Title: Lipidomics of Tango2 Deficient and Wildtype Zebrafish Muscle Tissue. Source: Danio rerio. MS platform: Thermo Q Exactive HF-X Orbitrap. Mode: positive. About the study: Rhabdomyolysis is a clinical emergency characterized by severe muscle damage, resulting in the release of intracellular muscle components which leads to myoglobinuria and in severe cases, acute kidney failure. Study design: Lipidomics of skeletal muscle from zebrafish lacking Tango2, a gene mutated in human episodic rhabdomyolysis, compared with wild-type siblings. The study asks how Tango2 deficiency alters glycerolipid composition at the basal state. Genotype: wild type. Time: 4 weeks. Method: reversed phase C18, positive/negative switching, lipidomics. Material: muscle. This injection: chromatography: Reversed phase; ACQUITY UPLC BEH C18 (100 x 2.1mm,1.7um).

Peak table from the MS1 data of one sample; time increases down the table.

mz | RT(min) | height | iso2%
985.763 | 15.13 | 1.7e6 | -
919.772 | 15.15 | 1.6e7 | -
561.524 | 15.15 | 1.0e7 | -
968.848 | 15.15 | 6.6e6 | -
935.747 | 15.15 | 6.1e6 | -
1053.868 | 15.15 | 5.2e6 | -
533.494 | 15.15 | 4.2e6 | -
1031.882 | 15.15 | 2.7e6 | -
707.598 | 15.15 | 2.3e6 | -
987.837 | 15.15 | 2.3e6 | -
619.566 | 15.17 | 2.3e7 | -
535.509 | 15.17 | 8.8e6 | -
858.798 | 15.17 | 5.7e6 | -
1054.879 | 15.17 | 5.7e6 | -
641.550 | 15.17 | 5.2e6 | -
941.999 | 15.17 | 4.5e6 | -
782.570 | 15.17 | 4.2e6 | -
780.554 | 15.17 | 3.6e6 | -
1281.355 | 15.17 | 2.2e6 | -
892.801 | 15.20 | 1.1e7 | -
832.777 | 15.20 | 7.9e6 | -
559.509 | 15.20 | 7.7e6 | -
945.785 | 15.20 | 6.7e6 | -
1587.483 | 15.20 | 6.7e6 | -
1590.482 | 15.20 | 6.7e6 | -
1016.864 | 15.20 | 6.5e6 | -
1168.046 | 15.20 | 4.5e6 | -
644.570 | 15.20 | 4.1e6 | -
667.565 | 15.20 | 3.7e6 | -
758.570 | 15.20 | 3.6e6 | -
665.550 | 15.20 | 2.4e6 | -
932.827 | 15.22 | 3.4e7 | 17
958.842 | 15.22 | 2.0e7 | 23
866.786 | 15.22 | 1.9e7 | -
242.284 | 15.22 | 1.6e7 | -
645.582 | 15.22 | 1.3e7 | -
946.878 | 15.22 | 5.6e6 | -
1750.575 | 15.22 | 5.1e6 | 71
973.816 | 15.22 | 4.8e6 | -
693.581 | 15.22 | 4.1e6 | -
1768.553 | 15.22 | 3.4e6 | -
995.806 | 15.22 | 3.4e6 | -
960.896 | 15.22 | 3.1e6 | -
1793.564 | 15.22 | 3.0e6 | -
972.898 | 15.22 | 2.6e6 | -
337.273 | 15.22 | 2.0e6 | -
859.775 | 15.24 | 2.7e7 | -
1735.571 | 15.24 | 1.4e7 | 85
1740.527 | 15.24 | 8.4e6 | 78
1761.586 | 15.24 | 7.9e6 | 82
1766.541 | 15.24 | 6.1e6 | -
1724.566 | 15.24 | 5.8e6 | 87
1040.864 | 15.24 | 4.8e6 | -
265.253 | 15.24 | 4.1e6 | -
682.654 | 15.24 | 3.3e6 | -
1787.600 | 15.24 | 2.9e6 | -
871.716 | 15.26 | 3.1e7 | 26
906.821 | 15.26 | 2.0e7 | -
839.766 | 15.26 | 1.9e7 | 34
1709.554 | 15.26 | 1.6e7 | 75
1683.540 | 15.26 | 1.4e7 | 79
833.760 | 15.26 | 1.2e7 | -
1714.510 | 15.26 | 9.2e6 | 73
1698.540 | 15.26 | 7.0e6 | 86
920.859 | 15.26 | 6.6e6 | -
1672.524 | 15.26 | 6.3e6 | 48
619.614 | 15.26 | 4.5e6 | -
934.879 | 15.26 | 3.4e6 | -
1720.467 | 15.26 | 2.8e6 | -
1776.594 | 15.26 | 2.4e6 | -
986.908 | 15.26 | 2.3e6 | -
1452.999 | 15.26 | 1.9e6 | -
1688.491 | 15.28 | 7.9e6 | 74
813.753 | 15.28 | 7.5e6 | 34
867.782 | 15.28 | 7.2e6 | -
1657.523 | 15.28 | 6.6e6 | -
663.640 | 15.28 | 3.2e6 | -
310.310 | 15.28 | 2.6e6 | -
956.856 | 15.31 | 3.2e7 | -
845.701 | 15.31 | 1.4e7 | -
881.802 | 15.31 | 5.3e6 | -
969.854 | 15.31 | 3.8e6 | -
525.479 | 15.31 | 3.3e6 | -
911.806 | 15.33 | 2.4e7 | -
926.760 | 15.33 | 2.4e6 | -
1723.575 | 15.33 | 2.4e6 | -
1454.010 | 15.33 | 2.3e6 | -
933.787 | 15.35 | 2.7e7 | -
655.567 | 15.35 | 1.6e7 | -
949.762 | 15.35 | 1.0e7 | -
218.873 | 15.35 | 7.1e6 | -
1697.549 | 15.35 | 2.6e6 | -
1030.880 | 15.37 | 2.5e7 | -
983.806 | 15.37 | 9.8e6 | -
854.789 | 15.37 | 8.1e6 | -
705.582 | 15.37 | 5.5e6 | -
1660.508 | 15.37 | 5.0e6 | -
999.777 | 15.37 | 4.8e6 | -
1009.820 | 15.37 | 3.8e6 | -
922.837 | 15.37 | 3.1e6 | -
820.777 | 15.37 | 3.0e6 | -
1749.585 | 15.37 | 2.9e6 | -
1687.555 | 15.37 | 2.9e6 | -
759.674 | 15.37 | 2.3e6 | -
545.457 | 15.37 | 2.2e6 | -
639.582 | 15.37 | 2.0e6 | -
537.537 | 15.37 | 2.0e6 | -
669.624 | 15.37 | 1.9e6 | -
719.634 | 15.40 | 2.6e7 | 16
659.597 | 15.40 | 2.0e7 | -
623.561 | 15.40 | 1.3e7 | -
937.818 | 15.40 | 1.3e7 | -
957.789 | 15.40 | 1.2e7 | -
845.749 | 15.40 | 8.6e6 | -
651.592 | 15.40 | 7.0e6 | -
1068.895 | 15.40 | 6.9e6 | -
652.538 | 15.40 | 6.9e6 | -
895.817 | 15.40 | 4.9e6 | -
975.778 | 15.40 | 4.7e6 | -
1691.515 | 15.40 | 3.6e6 | -
987.835 | 15.40 | 3.5e6 | -
1713.570 | 15.40 | 3.2e6 | -
677.549 | 15.40 | 3.1e6 | -
1739.589 | 15.40 | 2.8e6 | -
370.355 | 15.40 | 2.2e6 | -
797.742 | 15.40 | 2.0e6 | -
1455.014 | 15.40 | 1.9e6 | -
1281.352 | 15.40 | 1.6e6 | -
959.802 | 15.42 | 1.2e7 | -
973.763 | 15.42 | 4.2e6 | -
1001.790 | 15.42 | 2.6e6 | -
854.729 | 15.42 | 2.5e6 | -
788.615 | 15.42 | 2.2e6 | -
911.747 | 15.44 | 2.0e7 | 29
701.619 | 15.44 | 1.2e7 | -
946.843 | 15.44 | 1.2e7 | 25
1056.898 | 15.44 | 5.5e6 | -
855.790 | 15.44 | 3.2e6 | -
1010.877 | 15.44 | 2.7e6 | -
885.732 | 15.46 | 2.5e7 | 27
957.844 | 15.46 | 1.9e7 | -
920.826 | 15.46 | 1.7e7 | -
963.839 | 15.46 | 8.1e6 | -
681.582 | 15.46 | 7.1e6 | -
868.820 | 15.46 | 6.0e6 | -
568.529 | 15.46 | 4.5e6 | -
1717.527 | 15.46 | 4.2e6 | -
986.824 | 15.46 | 4.1e6 | -
667.567 | 15.46 | 3.3e6 | -
521.457 | 15.46 | 2.3e6 | -
870.864 | 15.46 | 1.8e6 | -
1451.995 | 15.46 | 1.7e6 | -
921.788 | 15.48 | 2.2e7 | -
859.716 | 15.48 | 1.2e7 | 23
937.763 | 15.48 | 8.2e6 | -
972.861 | 15.48 | 5.2e6 | -
828.771 | 15.48 | 4.2e6 | -
595.473 | 15.48 | 2.3e6 | -
669.583 | 15.51 | 3.7e6 | -
495.441 | 15.51 | 2.3e6 | -
548.477 | 15.51 | 1.7e6 | -
645.582 | 15.53 | 2.6e7 | -
561.525 | 15.53 | 1.5e7 | -
998.877 | 15.53 | 2.5e6 | -
903.743 | 15.53 | 1.9e6 | -
294.115 | 15.53 | 1.6e6 | -
947.804 | 15.55 | 1.8e7 | -
834.793 | 15.55 | 7.9e6 | -
984.046 | 15.55 | 6.0e6 | -
963.778 | 15.55 | 5.9e6 | -
1735.520 | 15.55 | 4.4e6 | 109
589.555 | 15.55 | 3.0e6 | -
587.540 | 15.55 | 2.4e6 | -
1044.902 | 15.55 | 1.9e6 | -
569.906 | 15.55 | 1.5e6 | -
647.598 | 15.57 | 2.9e7 | 14
643.566 | 15.57 | 2.5e7 | -
535.509 | 15.57 | 1.4e7 | -
997.820 | 15.57 | 8.8e6 | 28
975.837 | 15.57 | 6.2e6 | -
860.811 | 15.57 | 4.1e6 | -
813.731 | 15.57 | 3.8e6 | -
1013.795 | 15.57 | 2.9e6 | -
699.603 | 15.57 | 2.1e6 | -
666.658 | 15.57 | 1.5e6 | -
693.583 | 15.60 | 1.0e7 | 17
971.804 | 15.60 | 9.6e6 | -
563.540 | 15.60 | 8.1e6 | -
808.776 | 15.60 | 4.6e6 | -
987.779 | 15.60 | 3.6e6 | -
1082.913 | 15.60 | 2.9e6 | -
650.523 | 15.60 | 2.9e6 | -
671.598 | 15.60 | 2.5e6 | -
674.618 | 15.60 | 2.2e6 | -
892.741 | 15.60 | 1.7e6 | -
960.857 | 15.62 | 2.8e7 | 19
935.804 | 15.62 | 2.7e7 | -
887.807 | 15.62 | 1.4e7 | -
1018.882 | 15.62 | 1.4e7 | -
894.819 | 15.62 | 1.2e7 | -
987.879 | 15.62 | 3.6e6 | -
974.915 | 15.62 | 3.0e6 | -
243.288 | 15.62 | 2.9e6 | -
988.930 | 15.62 | 2.5e6 | -
1869.507 | 15.62 | 2.2e6 | -
537.537 | 15.62 | 1.6e6 | -
659.597 | 15.64 | 2.4e7 | -
951.778 | 15.64 | 1.1e7 | 25
1765.619 | 15.64 | 6.3e6 | 95
1770.571 | 15.64 | 6.1e6 | 79
963.908 | 15.64 | 5.2e6 | -
1791.633 | 15.64 | 4.6e6 | 69
1754.601 | 15.64 | 4.1e6 | 82
1796.601 | 15.64 | 3.0e6 | -
1873.505 | 15.64 | 2.1e6 | -
1780.620 | 15.64 | 2.0e6 | -
1143.907 | 15.64 | 1.8e6 | -
934.842 | 15.66 | 2.6e7 | 20
868.804 | 15.66 | 1.4e7 | -
1177.106 | 15.66 | 1.3e7 | 38
861.792 | 15.66 | 9.4e6 | -
913.821 | 15.66 | 9.3e6 | -
1739.608 | 15.66 | 8.5e6 | 80
1744.554 | 15.66 | 7.4e6 | 80
1728.588 | 15.66 | 5.3e6 | -
962.915 | 15.66 | 3.9e6 | -
948.893 | 15.66 | 3.4e6 | -
922.876 | 15.66 | 3.2e6 | -
646.633 | 15.66 | 2.7e6 | -
284.295 | 15.66 | 2.2e6 | -
985.887 | 15.69 | 6.1e6 | -
1713.586 | 15.69 | 5.9e6 | -
1718.541 | 15.69 | 4.9e6 | -
1702.571 | 15.69 | 4.4e6 | -
988.836 | 15.69 | 3.3e6 | -
780.554 | 15.69 | 2.1e6 | -
1032.897 | 15.71 | 2.8e7 | -
873.732 | 15.71 | 2.4e7 | 19
908.831 | 15.71 | 1.6e7 | -
841.784 | 15.71 | 1.4e7 | 18
996.878 | 15.71 | 5.0e6 | -
965.857 | 15.71 | 4.9e6 | -
1037.845 | 15.71 | 2.5e6 | -
1016.872 | 15.71 | 2.1e6 | -
1142.903 | 15.71 | 1.7e6 | -
884.882 | 15.71 | 1.4e6 | -
683.601 | 15.73 | 8.4e6 | -
1811.534 | 15.73 | 4.0e6 | -
681.594 | 15.73 | 2.9e6 | -
733.611 | 15.73 | 2.6e6 | -
836.545 | 15.73 | 1.7e6 | -
961.819 | 15.75 | 2.6e7 | 28
939.838 | 15.75 | 1.6e7 | -
977.794 | 15.75 | 9.2e6 | 31
1012.891 | 15.75 | 5.8e6 | -
713.645 | 15.75 | 2.5e6 | -
549.525 | 15.75 | 2.4e6 | -
1094.903 | 15.75 | 1.9e6 | -
1015.865 | 15.75 | 1.5e6 | -
1058.912 | 15.77 | 9.7e6 | 52
1011.837 | 15.77 | 8.8e6 | -
702.623 | 15.77 | 6.3e6 | -
986.875 | 15.77 | 6.0e6 | -
989.847 | 15.77 | 5.7e6 | -
949.865 | 15.77 | 5.4e6 | -
1027.811 | 15.77 | 3.8e6 | -
974.822 | 15.77 | 2.2e6 | -
1092.890 | 15.77 | 1.9e6 | -
1062.908 | 15.77 | 1.8e6 | -
709.610 | 15.77 | 1.6e6 | -
566.523 | 15.80 | 3.3e7 | -
635.598 | 15.80 | 3.3e7 | 10
871.774 | 15.80 | 3.0e7 | -
651.593 | 15.80 | 1.1e7 | -
985.820 | 15.80 | 6.3e6 | -
888.751 | 15.80 | 5.9e6 | -
987.833 | 15.80 | 4.5e6 | -
707.599 | 15.80 | 4.2e6 | -
923.850 | 15.80 | 4.0e6 | -
856.803 | 15.80 | 3.5e6 | -
1001.793 | 15.80 | 2.3e6 | -
1003.806 | 15.80 | 2.1e6 | -
563.540 | 15.84 | 6.9e6 | -
1013.846 | 15.84 | 2.3e6 | -
897.789 | 15.86 | 3.5e7 | -
913.763 | 15.86 | 1.3e7 | 28
948.857 | 15.86 | 8.9e6 | -
786.602 | 15.86 | 2.1e6 | -
949.819 | 15.89 | 1.8e7 | -
965.795 | 15.89 | 7.7e6 | 24
1000.891 | 15.89 | 4.8e6 | -
927.835 | 15.89 | 4.1e6 | -
537.524 | 15.89 | 3.8e6 | -
1884.556 | 15.89 | 3.1e6 | -
905.760 | 15.89 | 1.6e6 | -
923.804 | 15.91 | 2.8e7 | -
939.779 | 15.91 | 1.1e7 | 24
887.748 | 15.91 | 1.1e7 | -
922.846 | 15.91 | 7.6e6 | -
974.873 | 15.91 | 6.7e6 | 18
889.751 | 15.91 | 2.3e6 | -
1051.016 | 15.91 | 1.8e6 | -
870.830 | 15.91 | 1.8e6 | -
589.556 | 15.93 | 2.7e6 | -
1046.912 | 15.93 | 2.4e6 | -
565.560 | 15.93 | 2.2e6 | -
671.598 | 15.95 | 5.4e6 | -
975.833 | 15.95 | 3.8e6 | -
1026.093 | 15.95 | 3.6e6 | -
991.809 | 15.95 | 2.1e6 | -
561.524 | 15.95 | 1.7e6 | -
1020.897 | 15.97 | 1.8e7 | -
675.629 | 15.97 | 7.4e6 | -
862.828 | 15.97 | 2.6e6 | -
1025.851 | 15.97 | 1.7e6 | -
617.587 | 15.97 | 1.7e6 | -
546.881 | 15.97 | 1.5e6 | -
649.613 | 16.02 | 1.7e7 | 12
999.836 | 16.02 | 5.2e6 | 34
990.851 | 16.02 | 3.7e6 | -
564.544 | 16.02 | 3.0e6 | -
836.810 | 16.02 | 2.5e6 | -
693.583 | 16.02 | 2.4e6 | -
841.761 | 16.02 | 2.3e6 | -
551.539 | 16.02 | 1.8e6 | -
1015.815 | 16.02 | 1.7e6 | -
338.342 | 16.02 | 1.6e6 | -
937.820 | 16.04 | 3.2e7 | 23
685.615 | 16.04 | 1.8e7 | -
953.794 | 16.04 | 1.2e7 | 26
687.629 | 16.04 | 1.2e7 | -
988.888 | 16.04 | 8.4e6 | 18
1041.928 | 16.04 | 1.8e6 | -
1014.908 | 16.06 | 4.3e6 | -
713.644 | 16.06 | 4.2e6 | -
915.836 | 16.06 | 2.3e6 | -
369.352 | 16.06 | 1.5e6 | -
927.778 | 16.09 | 2.0e7 | 27
962.873 | 16.09 | 1.6e7 | 11
963.834 | 16.09 | 1.5e7 | -
895.832 | 16.09 | 1.1e7 | 23
979.810 | 16.09 | 6.7e6 | 29
949.904 | 16.09 | 3.3e6 | -
1094.906 | 16.09 | 2.2e6 | -
1096.913 | 16.09 | 1.6e6 | -
284.295 | 16.09 | 1.4e6 | -
917.854 | 16.11 | 3.1e7 | -
1010.911 | 16.11 | 2.0e7 | 27
1196.077 | 16.11 | 9.2e6 | 34
1212.052 | 16.11 | 3.4e6 | 36
651.592 | 16.11 | 2.2e6 | -
1015.860 | 16.11 | 1.6e6 | -
340.394 | 16.11 | 1.6e6 | -
986.904 | 16.13 | 1.5e7 | -
901.763 | 16.13 | 1.5e7 | 25
936.859 | 16.13 | 1.3e7 | -
1060.929 | 16.13 | 1.1e7 | -
869.816 | 16.13 | 8.3e6 | 21
1247.149 | 16.13 | 2.7e6 | -
715.659 | 16.13 | 2.6e6 | -
784.585 | 16.13 | 2.2e6 | -
734.569 | 16.13 | 2.2e6 | -
711.629 | 16.13 | 2.1e6 | -
623.562 | 16.13 | 2.1e6 | -
807.575 | 16.13 | 2.0e6 | -
369.429 | 16.13 | 1.9e6 | -
892.743 | 16.13 | 1.9e6 | -
1086.943 | 16.13 | 1.7e6 | -
834.602 | 16.13 | 1.4e6 | -
1180.105 | 16.15 | 2.4e6 | -
1017.879 | 16.15 | 1.8e6 | -
1034.913 | 16.18 | 2.2e7 | -
689.645 | 16.18 | 1.0e7 | 11
989.847 | 16.18 | 5.8e6 | -
967.874 | 16.18 | 4.6e6 | -
1005.821 | 16.18 | 2.6e6 | -
1039.867 | 16.18 | 2.3e6 | -
565.568 | 16.20 | 1.8e6 | -
663.629 | 16.22 | 1.5e7 | -
941.854 | 16.22 | 4.2e6 | -
1009.901 | 16.24 | 1.6e7 | -
1013.852 | 16.24 | 2.5e6 | -
951.836 | 16.27 | 1.3e7 | 28
1002.904 | 16.27 | 4.2e6 | -
605.587 | 16.27 | 3.6e6 | -
880.748 | 16.27 | 1.4e6 | -
972.897 | 16.29 | 3.3e7 | 29
941.795 | 16.29 | 9.6e6 | 26
967.811 | 16.29 | 5.6e6 | 27
977.849 | 16.29 | 4.0e6 | -
676.633 | 16.29 | 3.7e6 | -
910.853 | 16.29 | 3.0e6 | -
591.572 | 16.29 | 2.6e6 | -
1013.917 | 16.29 | 1.7e6 | -
993.827 | 16.29 | 1.6e6 | -
1028.922 | 16.29 | 1.5e6 | -
925.821 | 16.31 | 2.3e7 | 25
976.889 | 16.31 | 7.4e6 | 21
673.614 | 16.33 | 7.8e6 | -
899.805 | 16.35 | 2.1e7 | -
